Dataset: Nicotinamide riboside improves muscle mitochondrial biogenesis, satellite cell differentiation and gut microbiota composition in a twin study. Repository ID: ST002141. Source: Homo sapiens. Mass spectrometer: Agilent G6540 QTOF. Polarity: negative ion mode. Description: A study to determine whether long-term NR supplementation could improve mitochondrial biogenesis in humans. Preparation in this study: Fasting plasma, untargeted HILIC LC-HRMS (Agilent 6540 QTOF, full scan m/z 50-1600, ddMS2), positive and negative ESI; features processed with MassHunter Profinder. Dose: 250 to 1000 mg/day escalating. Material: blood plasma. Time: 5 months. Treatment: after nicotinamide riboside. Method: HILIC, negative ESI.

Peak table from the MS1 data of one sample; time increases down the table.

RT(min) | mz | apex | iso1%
5.29 | 811.002 | 1.3e3 | -
5.30 | 280.985 | 1.5e3 | -
5.30 | 291.008 | 1.3e3 | -
5.32 | 791.005 | 1.1e3 | -
5.32 | 281.004 | 1.1e3 | -
5.32 | 206.990 | 1.1e3 | -
5.33 | 372.990 | 1.5e3 | -
5.33 | 258.999 | 1.4e3 | -
5.34 | 430.990 | 1.2e3 | -
5.34 | 272.987 | 1.2e3 | -
5.35 | 690.990 | 1.2e3 | -
5.37 | 735.001 | 1.4e3 | -
5.37 | 334.988 | 1.2e3 | -
5.37 | 761.006 | 1.2e3 | -
5.37 | 844.989 | 1.2e3 | -
5.38 | 378.991 | 1.2e3 | -
5.38 | 786.999 | 1.2e3 | -
5.39 | 354.988 | 1.5e3 | -
5.39 | 254.989 | 1.3e3 | -
5.40 | 414.999 | 1.5e3 | -
5.40 | 302.988 | 1.5e3 | -
5.40 | 775.001 | 1.1e3 | -
5.41 | 756.999 | 1.1e3 | -
5.42 | 364.990 | 1.5e3 | -
5.44 | 594.986 | 1.4e3 | -
5.45 | 497.000 | 1.4e3 | -
5.45 | 588.990 | 1.2e3 | -
5.45 | 286.952 | 1.1e3 | -
5.46 | 274.990 | 1.5e3 | -
5.46 | 724.999 | 1.4e3 | -
5.46 | 709.003 | 1.1e3 | -
5.47 | 634.991 | 1.3e3 | -
5.48 | 226.990 | 1.2e3 | -
5.48 | 746.999 | 1.1e3 | -
5.49 | 290.988 | 1.1e3 | -
5.50 | 684.999 | 1.2e3 | -
5.51 | 280.986 | 1.5e3 | -
5.51 | 737.003 | 1.3e3 | -
5.52 | 824.999 | 1.3e3 | -
5.53 | 582.991 | 1.2e3 | -
5.54 | 298.989 | 1.3e3 | -
5.54 | 859.004 | 1.3e3 | -
5.55 | 699.005 | 1.2e3 | -
5.55 | 346.991 | 1.1e3 | -
5.56 | 364.987 | 1.1e3 | -
5.56 | 667.002 | 1.1e3 | -
5.57 | 570.999 | 1.2e3 | -
5.59 | 318.990 | 1.5e3 | -
5.59 | 362.986 | 1.4e3 | -
5.60 | 426.989 | 1.4e3 | -
5.60 | 472.988 | 1.1e3 | -
5.63 | 444.988 | 1.5e3 | -
5.63 | 428.989 | 1.3e3 | -
5.65 | 474.990 | 1.4e3 | -
5.65 | 320.991 | 1.1e3 | -
5.66 | 715.001 | 1.4e3 | -
5.66 | 192.991 | 1.3e3 | -
5.66 | 725.001 | 1.2e3 | -
5.66 | 671.001 | 1.1e3 | -
5.66 | 910.999 | 1.1e3 | -
5.67 | 460.990 | 1.4e3 | -
5.67 | 180.989 | 1.4e3 | -
5.67 | 286.987 | 1.3e3 | -
5.67 | 304.988 | 1.2e3 | -
5.67 | 817.003 | 1.1e3 | -
5.68 | 751.000 | 1.3e3 | -
5.68 | 242.988 | 1.3e3 | -
5.68 | 845.001 | 1.1e3 | -
5.69 | 565.000 | 1.4e3 | -
5.69 | 291.005 | 1.3e3 | -
5.69 | 961.008 | 1.1e3 | -
5.70 | 280.984 | 1.4e3 | -
5.70 | 713.000 | 1.2e3 | -
5.70 | 827.001 | 1.2e3 | -
5.71 | 743.001 | 1.1e3 | -
5.73 | 575.000 | 1.4e3 | -
5.73 | 364.991 | 1.4e3 | -
5.73 | 544.987 | 1.3e3 | -
5.73 | 442.989 | 1.2e3 | -
5.73 | 1005.003 | 1.2e3 | -
5.74 | 669.000 | 1.5e3 | -
5.74 | 333.000 | 1.3e3 | -
5.74 | 754.999 | 1.3e3 | -
5.75 | 628.999 | 1.4e3 | -
5.75 | 773.000 | 1.4e3 | -
5.75 | 284.999 | 1.4e3 | -
5.75 | 987.004 | 1.1e3 | -
5.76 | 392.989 | 1.5e3 | -
5.76 | 662.999 | 1.3e3 | -
5.77 | 362.991 | 1.4e3 | -
5.77 | 236.981 | 1.3e3 | -
5.77 | 879.004 | 1.2e3 | -
5.78 | 701.006 | 1.4e3 | -
5.78 | 256.985 | 1.3e3 | -
5.79 | 731.000 | 1.5e3 | -
5.79 | 738.999 | 1.3e3 | -
5.79 | 801.001 | 1.1e3 | -
5.80 | 496.991 | 1.4e3 | -
5.80 | 781.000 | 1.3e3 | -
5.80 | 286.977 | 1.1e3 | -
5.81 | 518.991 | 1.2e3 | -
5.81 | 807.000 | 1.1e3 | -
5.83 | 446.991 | 1.3e3 | -
5.83 | 304.990 | 1.3e3 | -
5.84 | 851.003 | 1.1e3 | -
5.84 | 274.989 | 1.1e3 | -
5.85 | 747.001 | 1.4e3 | -
5.86 | 855.001 | 1.2e3 | -
5.87 | 278.989 | 1.3e3 | -
5.88 | 613.004 | 1.4e3 | -
5.88 | 476.986 | 1.2e3 | -
5.89 | 444.984 | 1.3e3 | -
5.89 | 795.001 | 1.2e3 | -
5.90 | 494.989 | 1.4e3 | -
5.90 | 823.000 | 1.2e3 | -
5.90 | 911.002 | 1.2e3 | -
5.90 | 720.999 | 1.2e3 | -
5.90 | 819.000 | 1.1e3 | -
5.91 | 667.002 | 1.3e3 | -
5.91 | 360.989 | 1.3e3 | -
5.91 | 779.002 | 1.2e3 | -
5.91 | 917.001 | 1.1e3 | -
5.91 | 909.004 | 1.1e3 | -
5.92 | 797.001 | 1.2e3 | -
5.92 | 334.988 | 1.2e3 | -
5.92 | 830.999 | 1.2e3 | -
5.92 | 266.989 | 1.2e3 | -
5.93 | 268.989 | 1.5e3 | -
5.93 | 320.990 | 1.1e3 | -
5.94 | 322.991 | 1.5e3 | -
5.94 | 312.991 | 1.3e3 | -
5.95 | 927.002 | 1.3e3 | -
5.95 | 768.999 | 1.3e3 | -
5.95 | 480.999 | 1.3e3 | -
5.95 | 663.004 | 1.2e3 | -
5.95 | 518.988 | 1.2e3 | -
5.95 | 788.999 | 1.2e3 | -
5.95 | 941.006 | 1.1e3 | -
5.96 | 342.985 | 1.4e3 | -
5.96 | 710.999 | 1.4e3 | -
5.96 | 414.991 | 1.2e3 | -
5.98 | 580.991 | 1.4e3 | -
5.98 | 791.000 | 1.2e3 | -
5.99 | 240.991 | 1.5e3 | -
5.99 | 726.999 | 1.2e3 | -
5.99 | 859.015 | 1.2e3 | -
6.00 | 236.980 | 1.5e3 | -
6.00 | 829.000 | 1.4e3 | -
6.00 | 845.002 | 1.4e3 | -
6.00 | 763.001 | 1.3e3 | -
6.00 | 764.999 | 1.1e3 | -
6.01 | 500.989 | 1.5e3 | -
6.01 | 368.990 | 1.5e3 | -
6.01 | 304.991 | 1.4e3 | -
6.01 | 180.987 | 1.4e3 | -
6.01 | 755.002 | 1.2e3 | -
6.01 | 913.004 | 1.2e3 | -
6.01 | 740.999 | 1.1e3 | -
6.02 | 712.999 | 1.3e3 | -
6.03 | 667.002 | 1.4e3 | -
6.03 | 759.001 | 1.3e3 | -
6.04 | 444.990 | 1.5e3 | -
6.04 | 280.988 | 1.5e3 | -
6.04 | 290.990 | 1.4e3 | -
6.04 | 841.000 | 1.2e3 | -
6.05 | 254.989 | 1.5e3 | -
6.05 | 610.990 | 1.2e3 | -
6.05 | 797.003 | 1.1e3 | -
6.06 | 274.986 | 1.3e3 | -
6.06 | 208.985 | 1.1e3 | -
6.07 | 601.001 | 1.5e3 | -
6.08 | 394.982 | 1.4e3 | -
6.08 | 722.999 | 1.3e3 | -
6.08 | 362.991 | 1.3e3 | -
6.08 | 160.842 | 1.1e3 | -
6.09 | 645.001 | 1.3e3 | -
6.10 | 711.001 | 1.3e3 | -
6.10 | 611.001 | 1.3e3 | -
6.10 | 753.001 | 1.3e3 | -
6.10 | 1034.999 | 1.2e3 | -
6.10 | 809.000 | 1.1e3 | -
6.10 | 771.002 | 1.1e3 | -
6.10 | 979.006 | 1.1e3 | -
6.11 | 677.006 | 1.3e3 | -
6.11 | 380.989 | 1.2e3 | -
6.11 | 366.991 | 1.2e3 | -
6.12 | 476.991 | 1.5e3 | -
6.12 | 777.001 | 1.3e3 | -
6.13 | 248.961 | 1.3e3 | -
6.13 | 304.986 | 1.3e3 | -
6.13 | 799.000 | 1.2e3 | -
6.14 | 494.986 | 1.5e3 | -
6.15 | 700.999 | 1.3e3 | -
6.15 | 744.991 | 1.2e3 | -
6.16 | 737.002 | 1.1e3 | -
6.17 | 332.999 | 1.4e3 | -
6.18 | 627.000 | 1.3e3 | -
6.18 | 839.002 | 1.2e3 | -
6.18 | 843.007 | 1.1e3 | -
6.19 | 721.004 | 1.2e3 | -
6.19 | 648.999 | 1.2e3 | -
6.21 | 280.985 | 1.3e3 | -
6.22 | 304.990 | 1.4e3 | -
6.22 | 330.987 | 1.4e3 | -
6.22 | 821.002 | 1.1e3 | -
6.23 | 398.991 | 1.1e3 | -
6.24 | 735.005 | 1.1e3 | -
6.25 | 524.987 | 1.4e3 | -
6.25 | 690.999 | 1.3e3 | -
6.25 | 288.999 | 1.2e3 | -
6.26 | 574.999 | 1.4e3 | -
6.26 | 286.983 | 1.2e3 | -
6.27 | 362.991 | 1.4e3 | -
6.27 | 833.002 | 1.2e3 | -
6.28 | 226.991 | 1.4e3 | -
6.28 | 330.991 | 1.2e3 | -
6.28 | 875.003 | 1.2e3 | -
6.28 | 829.002 | 1.2e3 | -
6.28 | 646.990 | 1.1e3 | -
6.29 | 410.986 | 1.3e3 | -
6.29 | 688.999 | 1.3e3 | -
6.29 | 200.999 | 1.2e3 | -
6.29 | 897.001 | 1.1e3 | -
6.29 | 1035.001 | 1.1e3 | -
6.30 | 428.991 | 1.5e3 | -
6.30 | 290.990 | 1.4e3 | -
6.30 | 500.990 | 1.3e3 | -
6.31 | 754.999 | 1.3e3 | -
6.32 | 619.001 | 1.4e3 | -
6.32 | 697.000 | 1.3e3 | -
6.32 | 745.001 | 1.2e3 | -
6.32 | 232.933 | 1.2e3 | -
6.33 | 392.990 | 1.4e3 | -
6.33 | 787.001 | 1.2e3 | -
6.33 | 727.005 | 1.1e3 | -
6.34 | 412.991 | 1.5e3 | -
6.34 | 703.005 | 1.2e3 | -
6.34 | 592.991 | 1.2e3 | -
6.35 | 304.986 | 1.4e3 | -
6.35 | 510.990 | 1.2e3 | -
6.35 | 461.001 | 1.2e3 | -
6.35 | 877.004 | 1.1e3 | -
6.36 | 316.991 | 1.4e3 | -
6.36 | 825.003 | 1.1e3 | -
6.38 | 364.990 | 1.2e3 | -
6.39 | 871.005 | 1.2e3 | -
6.39 | 464.991 | 1.1e3 | -
6.39 | 785.000 | 1.1e3 | -
6.40 | 685.003 | 1.1e3 | -
6.40 | 707.002 | 1.1e3 | -
6.41 | 741.003 | 1.2e3 | -
6.41 | 913.002 | 1.1e3 | -
6.42 | 777.006 | 1.2e3 | -
6.43 | 292.989 | 1.3e3 | -
6.44 | 516.990 | 1.4e3 | -
6.44 | 901.004 | 1.1e3 | -
6.45 | 286.991 | 1.3e3 | -
6.45 | 799.005 | 1.1e3 | -
6.45 | 757.000 | 1.1e3 | -
6.45 | 330.990 | 1.1e3 | -
6.46 | 280.990 | 1.3e3 | -
6.46 | 661.003 | 1.3e3 | -
6.46 | 807.002 | 1.1e3 | -
6.46 | 770.999 | 1.1e3 | -
6.46 | 889.002 | 1.1e3 | -
6.47 | 394.989 | 1.5e3 | -
6.47 | 881.003 | 1.1e3 | -
6.49 | 769.007 | 1.2e3 | -
6.50 | 694.999 | 1.3e3 | -
6.50 | 732.999 | 1.2e3 | -
6.50 | 626.991 | 1.2e3 | -
6.50 | 923.010 | 1.1e3 | -
6.51 | 259.000 | 1.4e3 | -
6.51 | 444.991 | 1.2e3 | -
6.51 | 744.988 | 1.1e3 | -
6.52 | 729.000 | 1.4e3 | -
6.52 | 738.991 | 1.1e3 | -
6.53 | 334.991 | 1.5e3 | -
6.53 | 736.999 | 1.2e3 | -
6.54 | 885.003 | 1.1e3 | -
6.55 | 560.991 | 1.4e3 | -
6.55 | 797.000 | 1.1e3 | -
6.55 | 528.988 | 1.1e3 | -
6.55 | 837.001 | 1.1e3 | -
6.56 | 746.999 | 1.2e3 | -
6.56 | 626.999 | 1.2e3 | -
6.56 | 649.002 | 1.1e3 | -
6.57 | 643.002 | 1.4e3 | -
6.59 | 801.001 | 1.2e3 | -
6.59 | 779.007 | 1.2e3 | -
6.59 | 803.001 | 1.2e3 | -
6.60 | 945.001 | 1.1e3 | -
6.61 | 290.988 | 1.3e3 | -
6.61 | 693.004 | 1.1e3 | -
6.61 | 624.991 | 1.1e3 | -
6.62 | 712.999 | 1.4e3 | -
6.62 | 526.989 | 1.3e3 | -
6.62 | 312.989 | 1.2e3 | -
6.62 | 857.002 | 1.1e3 | -
6.63 | 236.981 | 1.1e3 | -
6.64 | 745.002 | 1.1e3 | -
6.65 | 304.988 | 1.2e3 | -
6.66 | 678.999 | 1.4e3 | -
6.66 | 765.001 | 1.4e3 | -
6.66 | 476.988 | 1.2e3 | -
6.67 | 819.002 | 1.3e3 | -
6.68 | 468.988 | 1.5e3 | -
6.68 | 530.990 | 1.1e3 | -
6.69 | 554.991 | 1.3e3 | -
6.69 | 739.002 | 1.2e3 | -
6.69 | 817.000 | 1.2e3 | -
6.69 | 799.000 | 1.1e3 | -
6.69 | 923.004 | 1.1e3 | -
6.70 | 914.999 | 1.2e3 | -
6.71 | 460.990 | 1.3e3 | -
6.71 | 789.002 | 1.1e3 | -
6.72 | 769.000 | 1.3e3 | -
6.72 | 767.000 | 1.3e3 | -
6.73 | 410.990 | 1.4e3 | -
6.73 | 815.001 | 1.4e3 | -
6.73 | 292.988 | 1.3e3 | -
6.74 | 291.007 | 1.4e3 | -
6.74 | 462.999 | 1.2e3 | -
6.75 | 432.999 | 1.3e3 | -
6.75 | 672.999 | 1.2e3 | -
6.75 | 744.985 | 1.2e3 | -
6.75 | 779.001 | 1.1e3 | -
6.75 | 823.001 | 1.1e3 | -
6.76 | 761.001 | 1.4e3 | -
6.76 | 402.990 | 1.3e3 | -
6.76 | 837.000 | 1.1e3 | -
6.77 | 725.000 | 1.3e3 | -
6.77 | 935.009 | 1.1e3 | -
6.77 | 755.001 | 1.1e3 | -
6.78 | 686.999 | 1.3e3 | -
6.78 | 819.009 | 1.1e3 | -
6.79 | 785.002 | 1.2e3 | -
6.79 | 278.991 | 1.2e3 | -
6.79 | 720.999 | 1.1e3 | -
6.80 | 825.001 | 1.2e3 | -
6.80 | 448.991 | 1.2e3 | -
6.81 | 905.002 | 1.3e3 | -
6.81 | 320.999 | 1.3e3 | -
6.82 | 294.988 | 1.5e3 | -
6.82 | 719.000 | 1.3e3 | -
6.82 | 696.999 | 1.3e3 | -
6.83 | 352.989 | 1.3e3 | -
6.84 | 555.001 | 1.5e3 | -
6.87 | 286.982 | 1.1e3 | -
6.88 | 700.999 | 1.3e3 | -
6.90 | 364.991 | 1.2e3 | -
6.90 | 627.003 | 1.2e3 | -
6.90 | 725.004 | 1.2e3 | -
6.92 | 777.000 | 1.3e3 | -
6.92 | 749.001 | 1.2e3 | -
6.92 | 569.000 | 1.2e3 | -
6.93 | 740.999 | 1.4e3 | -
6.93 | 380.990 | 1.3e3 | -
6.93 | 845.003 | 1.2e3 | -
6.93 | 849.001 | 1.1e3 | -
6.94 | 629.001 | 1.3e3 | -
6.94 | 847.002 | 1.2e3 | -
6.95 | 468.991 | 1.5e3 | -
6.95 | 230.989 | 1.4e3 | -
6.95 | 366.987 | 1.2e3 | -
6.96 | 763.004 | 1.2e3 | -
6.97 | 322.991 | 1.4e3 | -
6.97 | 669.000 | 1.3e3 | -
6.97 | 460.990 | 1.2e3 | -
6.98 | 372.990 | 1.4e3 | -
6.98 | 412.988 | 1.4e3 | -
6.99 | 328.989 | 1.4e3 | -
6.99 | 601.001 | 1.2e3 | -
7.00 | 941.003 | 1.1e3 | -
7.01 | 831.001 | 1.1e3 | -
7.01 | 873.000 | 1.1e3 | -
7.02 | 316.988 | 1.5e3 | -
7.03 | 379.000 | 1.4e3 | -
7.03 | 807.003 | 1.3e3 | -
7.04 | 438.989 | 1.3e3 | -
7.05 | 696.999 | 1.3e3 | -
7.06 | 500.989 | 1.4e3 | -
7.07 | 368.985 | 1.5e3 | -
7.08 | 392.991 | 1.3e3 | -
7.08 | 590.999 | 1.2e3 | -
7.09 | 859.001 | 1.1e3 | -
7.10 | 394.987 | 1.5e3 | -
7.10 | 710.999 | 1.3e3 | -
7.10 | 274.988 | 1.1e3 | -
7.10 | 800.999 | 1.1e3 | -
7.11 | 286.986 | 1.2e3 | -
7.11 | 773.001 | 1.1e3 | -
7.12 | 360.989 | 1.2e3 | -
7.12 | 638.990 | 1.2e3 | -
7.12 | 607.000 | 1.1e3 | -
7.13 | 292.988 | 1.4e3 | -
7.13 | 743.002 | 1.1e3 | -
7.13 | 599.004 | 1.1e3 | -
7.14 | 575.000 | 1.1e3 | -
7.15 | 246.984 | 1.1e3 | -
